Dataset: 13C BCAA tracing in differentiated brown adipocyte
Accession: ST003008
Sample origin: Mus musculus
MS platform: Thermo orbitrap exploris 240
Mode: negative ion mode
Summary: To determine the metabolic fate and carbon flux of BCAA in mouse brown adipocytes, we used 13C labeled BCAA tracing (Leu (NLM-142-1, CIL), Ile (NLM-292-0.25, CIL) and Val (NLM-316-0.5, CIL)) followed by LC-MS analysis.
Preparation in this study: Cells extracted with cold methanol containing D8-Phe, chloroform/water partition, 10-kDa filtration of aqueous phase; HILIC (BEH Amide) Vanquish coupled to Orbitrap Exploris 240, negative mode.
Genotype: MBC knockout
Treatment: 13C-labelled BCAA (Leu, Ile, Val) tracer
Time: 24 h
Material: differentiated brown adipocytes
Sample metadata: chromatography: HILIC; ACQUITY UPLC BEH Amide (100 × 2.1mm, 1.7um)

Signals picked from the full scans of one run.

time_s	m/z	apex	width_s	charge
207	281.0547	3.9e5	7	1
207	125.9464	3.7e5	20	-
207	354.9854	1.7e5	19	-
207	783.6721	1.0e5	8	-
207	251.0402	8.7e4	7	-
207	407.9888	7.8e4	20	-
207	461.9907	7.2e4	13	-
207	553.3247	6.9e4	18	-
208	784.3380	1.4e5	17	-
208	696.6647	1.3e5	20	-
208	199.9703	1.2e5	22	-
208	460.9924	9.4e4	20	-
208	426.9879	6.9e4	19	-
208	427.6537	6.9e4	18	-
208	295.1208	6.8e4	4	-
209	498.9907	2.1e5	20	-
209	500.3221	1.4e5	17	-
210	157.0273	1.1e6	8	1
210	288.0858	9.6e5	10	1
210	225.0244	3.6e5	7	-
210	181.0718	3.0e5	8	-
210	121.0507	1.2e5	9	-
210	195.0300	1.0e5	6	-
210	221.0840	9.7e4	7	-
210	224.0280	9.2e4	7	-
210	273.0749	8.9e4	9	-
211	694.0019	1.8e5	21	-
212	428.3194	7.5e4	14	-
213	302.0664	9.6e5	7	1
213	836.0098	2.4e5	21	1
213	783.0064	1.0e5	20	-
214	694.6676	1.8e5	21	-
214	837.5078	1.2e5	13	-
215	344.0919	6.2e5	4	-
215	785.0035	1.1e5	20	-
215	838.5055	1.1e5	15	1
215	136.8632	1.0e5	9	-
215	177.9985	8.2e4	10	-
215	782.3408	7.7e4	13	-
216	188.9516	1.0e6	14	1
216	170.9855	2.1e5	3	-
217	176.0387	1.0e6	3	-
217	179.0488	2.0e5	2	-
217	281.2488	7.3e4	20	-
218	120.0569	3.9e5	13	-
218	134.8649	1.9e5	13	-
218	202.1081	1.6e5	6	-
218	192.9457	1.2e5	12	-
218	136.8633	1.0e5	4	-
219	208.1286	1.0e6	6	1
219	135.0759	6.9e5	12	-
219	128.0354	5.5e5	7	1
219	132.8679	3.7e5	16	-
219	117.0194	3.7e5	26	-
219	198.9545	1.8e5	9	-
219	118.9926	1.7e5	12	-
219	252.9417	1.6e5	11	-
219	174.9642	1.3e5	14	-
219	134.8662	1.1e5	11	-
220	117.0556	7.2e5	3	-
220	75.0088	3.8e5	14	-
220	116.0354	3.0e5	7	-
220	112.9993	2.3e5	7	-
220	165.0193	1.8e5	6	-
220	88.0040	1.7e5	8	-
220	330.9191	1.2e5	13	1
220	102.0197	1.2e5	7	-
220	205.0290	9.3e4	2	-
220	145.0507	8.1e4	7	-
220	144.9618	7.9e4	13	-
220	126.0309	7.4e4	13	-
220	206.0822	7.0e4	5	-
220	160.9076	6.9e4	11	-
220	162.9824	6.6e5	12	-
220	156.9123	5.4e5	11	-
220	168.9894	1.9e5	12	-
220	267.0909	1.8e5	3	-
220	303.0855	1.6e5	11	-
220	158.9106	1.4e5	12	-
220	137.0357	1.1e5	3	-
220	164.0717	9.2e4	12	-
220	131.0350	8.7e4	9	-
221	134.8947	1.0e6	4	-
221	94.9251	9.4e5	3	-
221	358.1271	7.7e5	4	1
221	155.9112	6.8e5	4	-
221	170.0239	5.8e5	3	-
221	365.0147	5.3e5	3	-
221	157.9082	4.9e5	4	-
221	129.0558	4.9e5	6	1
221	169.8337	4.5e5	6	-
221	122.9758	3.9e5	14	-
221	136.8917	3.8e5	3	-
221	220.0650	3.6e5	8	-
221	158.0492	3.6e5	4	-
221	290.0632	3.3e5	3	1
221	159.0299	3.2e5	4	-
221	323.0402	3.1e5	4	-
221	251.0807	2.9e5	6	-
221	224.0677	2.7e5	3	-
221	165.8374	2.6e5	3	-
221	258.0555	2.4e5	4	-
221	283.2644	2.4e5	39	1
221	128.9992	2.2e5	3	-
221	108.9020	2.1e5	3	-
221	172.0210	1.9e5	3	-
221	245.0799	1.9e5	4	-
221	367.0117	1.9e5	3	-
221	272.0544	1.8e5	5	-
221	287.0636	1.8e5	4	-
221	130.9962	1.6e5	4	-
221	171.8320	1.5e5	7	-
221	160.0462	1.4e5	3	-
221	228.0283	1.3e5	5	-
221	223.0219	1.2e5	3	-
221	159.9054	1.2e5	3	-
221	253.0776	1.2e5	3	-
221	110.8991	1.2e5	3	-
221	325.0373	1.1e5	3	-
221	323.0227	1.1e5	4	-
221	135.8949	1.1e5	4	-
221	329.0387	1.1e5	3	-
221	158.9091	1.1e5	7	-
221	379.0305	1.0e5	2	-
221	194.0571	9.4e4	21	-
221	334.0563	9.2e4	3	-
221	197.0570	8.5e4	16	-
221	225.0517	8.4e4	3	-
221	161.0357	8.1e4	7	-
221	274.0516	8.0e4	2	-
221	173.0042	8.0e4	7	-
221	153.9816	7.9e4	8	-
221	160.9355	7.9e4	6	-
221	211.0018	7.1e4	7	-
222	190.0371	1.1e6	10	1
222	245.1524	5.5e5	2	-
222	255.2331	5.4e5	42	1
222	204.0756	5.3e5	4	-
222	436.2833	5.3e5	6	1
222	202.0739	3.8e5	12	-
222	240.0362	3.0e5	6	-
222	203.0857	1.8e5	4	-
222	202.0707	1.7e5	6	-
222	203.0867	1.5e5	5	-
222	137.9867	1.5e5	5	-
222	267.1344	1.2e5	2	-
222	88.0404	1.2e5	52	-
222	202.0886	1.0e5	12	-
222	521.2616	6.7e4	3	-
223	111.0201	5.6e5	36	-
223	385.1462	2.2e5	5	-
223	180.0311	1.4e5	3	-
223	382.1717	1.1e5	4	-
223	179.0381	1.1e5	50	-
223	350.0587	1.1e5	14	-
223	198.9077	8.9e4	6	-
223	186.0773	6.7e4	27	-
224	340.0269	1.2e5	7	-
224	177.0404	1.1e5	15	-
224	182.9887	1.0e5	117	-
224	162.9399	8.6e4	28	-
224	84.0091	8.5e4	14	-
224	204.9244	8.0e4	6	-
224	121.0885	7.2e4	53	-
224	74.0247	1.8e5	8	-
224	275.1251	7.9e4	6	-
224	172.0404	6.7e4	4	-
225	106.0411	1.4e5	35	-
226	228.0434	3.6e5	7	1
226	157.0367	3.3e5	5	-
226	250.0254	2.7e5	5	-
226	255.0624	2.2e5	5	-
226	277.0444	2.0e5	4	-
226	252.0224	7.8e4	3	-
227	223.0824	1.9e5	7	1
227	199.0380	9.2e4	8	-
227	557.3215	8.0e4	11	1
228	554.3472	2.9e5	9	1
228	266.0284	1.6e5	4	-
228	163.0513	1.3e5	6	-
228	239.0094	1.2e5	5	-
228	530.3024	8.6e4	12	1
228	277.1398	7.2e4	3	-
228	356.1031	7.1e4	28	-
229	103.0401	6.2e5	5	1
229	106.0501	4.0e5	5	-
229	105.0468	2.5e5	5	-
229	107.0535	1.4e5	5	-
229	115.0037	7.1e5	12	-
229	164.0579	1.1e5	5	-
229	305.0967	8.5e4	9	-
229	478.2941	8.5e4	8	1
229	261.1097	8.1e4	7	-
230	462.2991	2.4e5	4	1
230	276.0672	8.5e4	8	-
230	124.9841	7.5e4	43	-
230	201.0671	7.0e4	8	-
231	132.0295	3.7e5	8	1
231	274.0701	2.6e5	11	-
232	178.0510	4.1e5	4	-
